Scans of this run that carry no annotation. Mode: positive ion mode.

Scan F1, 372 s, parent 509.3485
Ion at 211.0674, int. 811
Ion at 228.2095, int. 884
Ion at 365.3078, int. 1295
Ion at 444.1074, int. 811
Ion at 450.2102, int. 1005
Ion at 464.3090, int. 944
Ion at 465.2352, int. 799
Ion at 507.3468, int. 1150
Ion at 507.8468, int. 920
Ion at 509.3498, int. 10000

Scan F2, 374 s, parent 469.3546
Ion at 107.0890, int. 593
Ion at 122.0712, int. 601
Ion at 125.1475, int. 577
Ion at 135.1217, int. 601
Ion at 165.1316, int. 617
Ion at 189.1163, int. 981
Ion at 229.0770, int. 570
Ion at 263.2386, int. 1416
Ion at 315.0443, int. 625
Ion at 469.3550, int. 10000

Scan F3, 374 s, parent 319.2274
Ion at 112.1215, int. 1186
Ion at 138.1557, int. 1186
Ion at 168.9261, int. 1344
Ion at 178.9135, int. 1265
Ion at 219.1739, int. 1284
Ion at 246.8510, int. 1501
Ion at 259.0319, int. 1245
Ion at 277.2253, int. 1324
Ion at 303.0309, int. 1324
Ion at 319.2278, int. 10000

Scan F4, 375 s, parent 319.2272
Ion at 129.1322, int. 1395
Ion at 138.1253, int. 1512
Ion at 163.0759, int. 1678
Ion at 261.1393, int. 1418
Ion at 280.9601, int. 2104
Ion at 301.2193, int. 1560
Ion at 303.1486, int. 1537
Ion at 317.1660, int. 1489
Ion at 317.2022, int. 1466
Ion at 319.2267, int. 10000

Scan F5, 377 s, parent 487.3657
Ion at 171.1054, int. 2421
Ion at 245.2293, int. 1953
Ion at 263.2381, int. 4080
Ion at 279.2364, int. 1831
Ion at 281.2523, int. 7754
Ion at 282.2543, int. 1523
Ion at 299.2607, int. 7764
Ion at 300.2599, int. 2028
Ion at 469.3570, int. 10000
Ion at 470.3595, int. 1831

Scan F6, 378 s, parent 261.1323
Ion at 108.0916, int. 614
Ion at 158.1532, int. 696
Ion at 179.1903, int. 744
Ion at 221.0536, int. 850
Ion at 225.2847, int. 614
Ion at 227.0598, int. 1499
Ion at 237.9024, int. 579
Ion at 245.2380, int. 590
Ion at 253.9100, int. 590
Ion at 261.1335, int. 10000

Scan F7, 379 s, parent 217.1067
Ion at 100.0780, int. 866
Ion at 109.1010, int. 777
Ion at 131.1629, int. 777
Ion at 142.0826, int. 739
Ion at 159.9970, int. 777
Ion at 175.9753, int. 764
Ion at 184.9846, int. 892
Ion at 195.1208, int. 803
Ion at 203.0285, int. 815
Ion at 217.1074, int. 10000

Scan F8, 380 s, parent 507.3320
Ion at 184.8656, int. 666
Ion at 251.0751, int. 706
Ion at 327.8024, int. 716
Ion at 339.2975, int. 1282
Ion at 365.3078, int. 984
Ion at 366.3096, int. 855
Ion at 367.3281, int. 1689
Ion at 461.2454, int. 696
Ion at 485.9546, int. 745
Ion at 507.3309, int. 10000

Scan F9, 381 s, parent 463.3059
Ion at 155.0099, int. 1405
Ion at 185.1578, int. 1405
Ion at 201.0721, int. 1259
Ion at 265.2631, int. 1368
Ion at 336.1834, int. 1313
Ion at 389.7010, int. 1259
Ion at 404.2961, int. 1277
Ion at 439.1377, int. 2098
Ion at 460.1696, int. 1313
Ion at 463.3061, int. 10000

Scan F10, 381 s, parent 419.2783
Ion at 141.8978, int. 1532
Ion at 157.9032, int. 1896
Ion at 158.9998, int. 1584
Ion at 175.0688, int. 1663
Ion at 231.0530, int. 1559
Ion at 319.2234, int. 1637
Ion at 321.2455, int. 1688
Ion at 381.2305, int. 1559
Ion at 417.0690, int. 1610
Ion at 419.2804, int. 10000

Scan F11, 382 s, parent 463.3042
Ion at 222.9740, int. 1561
Ion at 227.2077, int. 1031
Ion at 255.9679, int. 928
Ion at 261.1007, int. 987
Ion at 271.9815, int. 1031
Ion at 377.1412, int. 942
Ion at 403.2290, int. 839
Ion at 440.3379, int. 1370
Ion at 457.6557, int. 913
Ion at 463.3082, int. 10000

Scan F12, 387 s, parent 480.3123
Ion at 308.2969, int. 1353
Ion at 329.1542, int. 1274
Ion at 339.2910, int. 10000
Ion at 339.6910, int. 1412
Ion at 340.2938, int. 3667
Ion at 357.0148, int. 1353
Ion at 424.1954, int. 1274
Ion at 454.1859, int. 1333
Ion at 460.7585, int. 1510
Ion at 478.2426, int. 1294

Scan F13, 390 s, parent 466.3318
Ion at 93.9760, int. 1511
Ion at 160.0599, int. 1755
Ion at 226.1901, int. 1422
Ion at 294.3167, int. 2422
Ion at 312.3290, int. 1578
Ion at 329.3419, int. 1444
Ion at 448.3089, int. 1755
Ion at 463.3016, int. 1555
Ion at 464.3125, int. 2045
Ion at 466.3337, int. 10000

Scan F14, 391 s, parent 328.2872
Ion at 95.0879, int. 1713
Ion at 139.1135, int. 1914
Ion at 231.8367, int. 1663
Ion at 237.1269, int. 1814
Ion at 265.2527, int. 3904
Ion at 281.2102, int. 1788
Ion at 282.2823, int. 10000
Ion at 283.2805, int. 3301
Ion at 285.2822, int. 3652
Ion at 310.3161, int. 2267

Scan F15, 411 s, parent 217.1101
Ion at 75.1073, int. 703
Ion at 93.0720, int. 726
Ion at 132.9319, int. 749
Ion at 146.1849, int. 657
Ion at 151.1073, int. 829
Ion at 202.0605, int. 692
Ion at 215.0936, int. 576
Ion at 215.1293, int. 1175
Ion at 215.2022, int. 645
Ion at 217.1068, int. 10000

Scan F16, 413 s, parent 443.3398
Ion at 127.1217, int. 1722
Ion at 145.1023, int. 1639
Ion at 219.0414, int. 1666
Ion at 314.1482, int. 1750
Ion at 321.0958, int. 1722
Ion at 355.0633, int. 2111
Ion at 383.1481, int. 1777
Ion at 405.1244, int. 1945
Ion at 441.2801, int. 2444
Ion at 443.3351, int. 10000

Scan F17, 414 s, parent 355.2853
Ion at 243.1680, int. 1671
Ion at 275.0835, int. 1599
Ion at 290.3115, int. 1862
Ion at 308.3012, int. 1599
Ion at 315.8179, int. 2434
Ion at 320.2730, int. 1575
Ion at 331.2963, int. 1575
Ion at 353.2169, int. 2554
Ion at 353.2628, int. 2196
Ion at 355.2871, int. 10000

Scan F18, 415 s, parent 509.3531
Ion at 140.0581, int. 1797
Ion at 220.0995, int. 1595
Ion at 227.2023, int. 1570
Ion at 241.1098, int. 1747
Ion at 345.1455, int. 1620
Ion at 352.3065, int. 1544
Ion at 476.9991, int. 1595
Ion at 496.6764, int. 1797
Ion at 507.3314, int. 2025
Ion at 509.3505, int. 10000

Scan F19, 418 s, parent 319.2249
Ion at 111.0835, int. 1455
Ion at 139.1182, int. 1339
Ion at 145.0664, int. 1385
Ion at 261.1714, int. 1593
Ion at 263.2326, int. 1548
Ion at 285.1725, int. 1571
Ion at 289.9626, int. 1525
Ion at 302.0726, int. 1525
Ion at 317.1315, int. 1501
Ion at 319.2292, int. 10000

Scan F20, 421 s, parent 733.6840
Ion at 143.0706, int. 2067
Ion at 227.2023, int. 1871
Ion at 363.2048, int. 1871
Ion at 378.2661, int. 3772
Ion at 378.3360, int. 10000
Ion at 379.3415, int. 3855
Ion at 419.7542, int. 1956
Ion at 447.2146, int. 1815
Ion at 452.1917, int. 1927
Ion at 653.3795, int. 2012

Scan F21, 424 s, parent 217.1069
Ion at 91.0549, int. 742
Ion at 110.9410, int. 637
Ion at 143.9665, int. 626
Ion at 161.1311, int. 730
Ion at 174.2172, int. 742
Ion at 180.1447, int. 660
Ion at 195.0735, int. 753
Ion at 203.1504, int. 834
Ion at 215.0905, int. 1170
Ion at 217.1080, int. 10000

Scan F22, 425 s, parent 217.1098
Ion at 104.8899, int. 654
Ion at 124.9358, int. 440
Ion at 133.9313, int. 485
Ion at 155.0718, int. 451
Ion at 170.9719, int. 721
Ion at 179.0013, int. 665
Ion at 201.2273, int. 654
Ion at 215.0939, int. 575
Ion at 215.1205, int. 552
Ion at 217.1068, int. 10000

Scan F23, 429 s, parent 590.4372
Ion at 173.0849, int. 1733
Ion at 316.3943, int. 1680
Ion at 447.2482, int. 1628
Ion at 452.7670, int. 1602
Ion at 529.6398, int. 2337
Ion at 549.4169, int. 1602
Ion at 587.3997, int. 1811
Ion at 588.0458, int. 1996
Ion at 588.2147, int. 2520
Ion at 590.4321, int. 10000

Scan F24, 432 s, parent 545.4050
Ion at 98.0647, int. 1680
Ion at 171.0369, int. 1860
Ion at 227.2083, int. 1654
Ion at 332.9540, int. 1731
Ion at 407.8151, int. 1628
Ion at 446.9917, int. 1705
Ion at 498.5087, int. 1550
Ion at 524.3433, int. 1757
Ion at 543.3915, int. 2817
Ion at 545.4050, int. 10000

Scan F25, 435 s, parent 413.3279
Ion at 184.0768, int. 1671
Ion at 283.1413, int. 1512
Ion at 291.1186, int. 1804
Ion at 299.1173, int. 1750
Ion at 307.1337, int. 1486
Ion at 357.1577, int. 1804
Ion at 410.2205, int. 1512
Ion at 411.2121, int. 1617
Ion at 411.3868, int. 1512
Ion at 413.3277, int. 10000

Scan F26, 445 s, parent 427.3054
Ion at 167.1497, int. 1165
Ion at 253.2069, int. 959
Ion at 315.1826, int. 836
Ion at 336.3355, int. 1069
Ion at 385.2260, int. 876
Ion at 405.2325, int. 959
Ion at 413.3162, int. 1014
Ion at 418.7686, int. 1014
Ion at 425.2940, int. 10000
Ion at 427.3077, int. 3645

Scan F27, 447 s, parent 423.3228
Ion at 139.8981, int. 6636
Ion at 184.0727, int. 5908
Ion at 279.2391, int. 5908
Ion at 295.1744, int. 6362
Ion at 315.1820, int. 10000
Ion at 370.3065, int. 6636
Ion at 384.2000, int. 8271
Ion at 408.2289, int. 7002
Ion at 412.3705, int. 8911
Ion at 421.3095, int. 7183

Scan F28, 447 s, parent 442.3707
Ion at 95.0860, int. 720
Ion at 97.0686, int. 759
Ion at 117.0930, int. 799
Ion at 133.1063, int. 769
Ion at 159.1196, int. 1115
Ion at 259.9546, int. 789
Ion at 270.2393, int. 671
Ion at 293.1958, int. 671
Ion at 400.3664, int. 937
Ion at 442.3697, int. 10000

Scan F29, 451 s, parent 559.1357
Ion at 170.1277, int. 981
Ion at 221.1483, int. 1040
Ion at 227.0405, int. 906
Ion at 266.1514, int. 1411
Ion at 301.2815, int. 1025
Ion at 356.0684, int. 1724
Ion at 374.1098, int. 1560
Ion at 452.7586, int. 1100
Ion at 548.6946, int. 1070
Ion at 559.1333, int. 10000

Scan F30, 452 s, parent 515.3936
Ion at 254.9379, int. 1464
Ion at 340.2998, int. 1439
Ion at 388.1516, int. 1342
Ion at 413.1261, int. 1415
Ion at 436.2872, int. 1708
Ion at 457.5578, int. 1464
Ion at 485.3146, int. 1561
Ion at 501.1367, int. 1415
Ion at 513.2578, int. 1854
Ion at 515.3965, int. 10000

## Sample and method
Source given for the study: Homo sapiens
MS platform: maXis
Study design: Skin swabs from two human subjects were collected over a grid of body sites and time points to map molecules across the skin surface. Beauty products, chemical standards, cosmetic ingredients, human cells and microbe extracts were run as references for molecular networking.
Preparation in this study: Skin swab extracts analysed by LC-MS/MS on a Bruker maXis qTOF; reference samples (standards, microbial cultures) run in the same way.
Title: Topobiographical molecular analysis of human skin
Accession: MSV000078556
